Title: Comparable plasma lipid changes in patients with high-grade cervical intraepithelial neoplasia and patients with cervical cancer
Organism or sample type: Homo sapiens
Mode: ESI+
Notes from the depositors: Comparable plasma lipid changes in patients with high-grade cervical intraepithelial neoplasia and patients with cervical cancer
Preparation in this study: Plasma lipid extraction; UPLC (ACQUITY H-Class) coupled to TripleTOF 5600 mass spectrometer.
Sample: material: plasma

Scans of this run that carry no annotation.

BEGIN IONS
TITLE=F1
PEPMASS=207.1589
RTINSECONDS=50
89.0574 208
89.0614 208
133.0828 82
133.0877 167
145.1178 82
146.9139 126
151.0267 82
151.0892 126
151.0996 126
207.1567 999
207.1607 750
END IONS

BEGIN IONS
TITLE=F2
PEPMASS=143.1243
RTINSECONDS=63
59.0654 92
82.9975 92
84.0758 92
84.0810 236
101.0027 143
101.0070 190
101.0695 92
101.1050 236
102.0905 143
143.1216 999
END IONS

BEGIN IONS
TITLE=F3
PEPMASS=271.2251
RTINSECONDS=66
253.2027 384
253.2184 999
253.2251 577
END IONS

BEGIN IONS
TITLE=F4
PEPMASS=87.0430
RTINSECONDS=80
59.0501 999
59.0642 999
60.0499 999
END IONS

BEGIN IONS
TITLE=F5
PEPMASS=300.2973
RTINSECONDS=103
133.0841 109
214.9476 109
282.2396 109
283.1637 277
283.1732 999
283.1780 500
283.1852 445
284.7923 54
290.8085 54
300.2958 223
END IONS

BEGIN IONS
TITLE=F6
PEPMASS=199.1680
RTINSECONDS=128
69.0767 103
98.9739 211
98.9795 263
111.1109 103
111.1169 422
157.9737 211
158.0022 160
158.0075 366
158.0110 999
158.0146 577
199.1641 577
199.1680 633
END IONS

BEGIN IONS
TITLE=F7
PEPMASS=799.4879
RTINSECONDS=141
798.9611 63
799.2207 63
799.2846 66
799.3805 66
799.4444 228
799.4564 493
799.4724 999
799.4843 727
799.5283 130
799.5483 66
799.7840 32
799.8519 32
799.9279 63
799.9518 130
799.9638 225
799.9718 225
799.9838 420
END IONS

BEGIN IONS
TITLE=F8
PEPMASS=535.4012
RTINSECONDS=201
281.0428 103
363.8005 103
482.3819 103
503.1023 103
526.8788 211
527.3751 103
535.3969 999
535.4034 577
END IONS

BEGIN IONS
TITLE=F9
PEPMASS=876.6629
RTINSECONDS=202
533.4622 38
876.6681 999
END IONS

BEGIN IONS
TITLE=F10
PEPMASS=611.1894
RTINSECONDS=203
142.8121 42
566.8598 84
611.1826 873
611.1895 999
END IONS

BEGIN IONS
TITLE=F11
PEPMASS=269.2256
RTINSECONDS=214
62.9942 29
145.1007 57
147.1211 57
149.1313 57
157.1012 57
163.1475 57
173.1367 57
189.1617 57
189.1675 57
210.1588 29
210.1670 29
210.1752 57
210.9666 29
213.1599 29
213.1640 89
213.1660 29
213.1764 29
214.1636 29
215.1800 29
224.9910 29
227.1707 29
227.1813 29
233.0452 29
250.8927 29
251.0225 29
251.1815 29
251.1882 29
251.2016 29
251.2106 29
251.2419 29
252.1475 29
269.2224 264
269.2247 999
269.2270 413
269.2293 738
END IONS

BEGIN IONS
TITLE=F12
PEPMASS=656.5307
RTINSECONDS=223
656.3277 102
656.3748 210
656.3928 210
656.4580 159
656.4833 159
656.4905 210
656.5014 476
656.5123 794
656.5195 948
656.5268 999
656.5340 948
656.5449 738
656.5702 312
656.6716 51
656.7875 51
656.9902 51
657.0264 51
END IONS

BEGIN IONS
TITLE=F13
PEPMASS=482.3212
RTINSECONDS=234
341.2990 331
341.3042 430
465.3679 238
465.3831 191
482.3198 999
END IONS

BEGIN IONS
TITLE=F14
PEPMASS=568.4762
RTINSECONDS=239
327.2010 78
465.2304 121
465.2426 121
533.4498 78
551.4426 78
551.4691 121
568.4732 999
568.4833 800
END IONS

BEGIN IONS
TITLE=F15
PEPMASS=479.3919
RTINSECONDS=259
59.0597 41
59.0695 41
88.1104 208
88.1130 249
88.1157 375
89.1172 82
291.1965 41
350.2122 41
350.9291 41
371.1640 41
372.0928 41
479.3849 375
479.3941 999
END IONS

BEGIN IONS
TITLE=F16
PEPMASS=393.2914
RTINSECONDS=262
59.0610 103
59.0675 103
149.0192 366
149.0243 263
150.0212 211
151.0266 314
151.0318 160
167.0287 160
167.0341 160
168.0308 103
280.1669 160
281.1563 160
393.2881 839
393.2965 999
END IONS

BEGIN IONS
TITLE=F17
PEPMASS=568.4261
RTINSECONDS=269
476.3587 85
476.3680 139
551.4461 194
551.4594 112
568.4196 655
568.4297 999
END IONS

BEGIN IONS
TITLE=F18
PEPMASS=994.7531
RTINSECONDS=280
175.0905 48
266.1687 48
846.9070 48
872.8254 48
873.0925 48
874.6964 48
875.0976 48
888.6372 48
888.8057 48
891.0607 48
902.0770 48
912.3671 48
932.7296 96
994.7467 999
994.7601 855
END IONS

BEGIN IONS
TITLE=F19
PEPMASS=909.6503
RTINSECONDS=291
369.3601 40
370.3628 40
621.8497 40
640.7958 40
709.9688 40
737.0147 40
741.9172 40
786.0142 40
794.6733 40
801.9348 40
803.1075 40
808.9359 40
847.0233 40
847.7719 40
909.6433 999
909.6561 417
END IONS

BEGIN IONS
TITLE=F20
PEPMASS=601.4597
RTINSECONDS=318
133.0875 42
593.4438 85
601.4525 999
601.4663 476
END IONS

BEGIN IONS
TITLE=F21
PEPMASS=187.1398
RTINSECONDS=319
60.0850 164
88.0218 508
88.0364 164
100.1171 164
105.0307 328
145.0958 508
172.0974 164
187.1366 999
END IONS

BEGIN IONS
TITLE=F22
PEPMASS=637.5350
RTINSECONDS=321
628.9543 251
637.5372 999
END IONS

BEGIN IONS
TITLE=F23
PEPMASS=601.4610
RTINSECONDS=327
59.0913 33
592.9146 67
601.4531 619
601.4634 999
END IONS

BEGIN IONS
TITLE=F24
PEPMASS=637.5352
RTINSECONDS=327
637.2908 97
637.3371 97
637.4477 347
637.4620 999
637.4691 495
637.4798 347
637.5119 243
637.5190 266
637.5262 414
637.5405 293
637.5547 219
637.9543 169
637.9686 316
637.9865 145
END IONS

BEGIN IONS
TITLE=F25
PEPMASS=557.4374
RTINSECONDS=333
89.0666 48
428.2587 97
548.8910 97
557.4411 999
END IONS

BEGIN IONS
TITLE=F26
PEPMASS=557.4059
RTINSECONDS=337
57.0789 46
89.0600 46
465.4410 92
495.8428 46
499.3917 46
548.8945 92
557.3979 474
557.4113 999
END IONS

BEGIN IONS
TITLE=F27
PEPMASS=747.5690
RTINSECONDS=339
644.1902 146
687.8561 146
747.5653 646
747.5730 999
END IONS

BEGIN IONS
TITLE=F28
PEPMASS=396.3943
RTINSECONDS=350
58.8916 31
59.0608 705
59.0652 383
59.0728 192
295.1956 62
396.3899 999
396.3955 643
END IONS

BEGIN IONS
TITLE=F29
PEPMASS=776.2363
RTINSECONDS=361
223.0620 54
371.1125 109
741.2115 109
776.2353 999
776.2471 891
END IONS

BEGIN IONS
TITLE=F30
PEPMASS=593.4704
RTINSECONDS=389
212.1646 43
585.4345 87
593.4648 999
593.4717 769
END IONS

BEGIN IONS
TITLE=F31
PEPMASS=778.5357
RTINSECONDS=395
128.9555 44
660.1843 44
665.0724 44
672.9955 44
675.1744 44
690.9157 44
695.4727 44
704.7214 44
716.7635 44
748.4608 92
778.5319 819
778.5438 999
END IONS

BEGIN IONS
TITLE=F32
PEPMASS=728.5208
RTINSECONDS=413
184.0757 138
728.5307 999
END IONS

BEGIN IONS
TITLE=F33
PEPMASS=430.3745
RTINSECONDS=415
59.0619 54
413.2350 109
430.3690 445
430.3748 668
430.3807 999
END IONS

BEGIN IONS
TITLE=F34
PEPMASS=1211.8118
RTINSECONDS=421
894.6108 48
1091.6144 48
1107.2240 48
1108.0892 48
1120.6445 48
1130.6514 48
1140.2351 48
1211.8054 605
1211.8251 999
END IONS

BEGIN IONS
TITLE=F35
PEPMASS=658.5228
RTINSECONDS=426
127.1107 57
497.3727 178
497.3790 350
497.3916 293
497.3979 178
641.4850 115
658.5193 999
END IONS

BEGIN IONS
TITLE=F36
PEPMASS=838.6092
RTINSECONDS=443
780.5235 378
780.5314 525
780.5432 621
780.5590 999
780.5669 621
780.5787 424
838.6000 774
838.6082 967
838.6204 921
END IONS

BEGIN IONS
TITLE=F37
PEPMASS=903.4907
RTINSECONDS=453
626.5117 380
626.5399 306
886.5364 380
886.5532 306
903.4904 917
903.4988 999
END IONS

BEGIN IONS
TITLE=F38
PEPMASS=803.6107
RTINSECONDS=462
139.0548 98
803.6000 999
803.6120 803
END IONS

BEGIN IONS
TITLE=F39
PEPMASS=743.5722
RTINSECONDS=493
570.5288 85
571.5181 217
571.5316 302
571.5451 999
571.5518 650
571.5721 259
690.5652 174
743.5659 829
743.5774 701
END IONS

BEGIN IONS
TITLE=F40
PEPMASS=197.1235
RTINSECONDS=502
101.0663 54
113.0371 109
155.0762 277
155.0815 277
155.0850 223
197.1251 999
END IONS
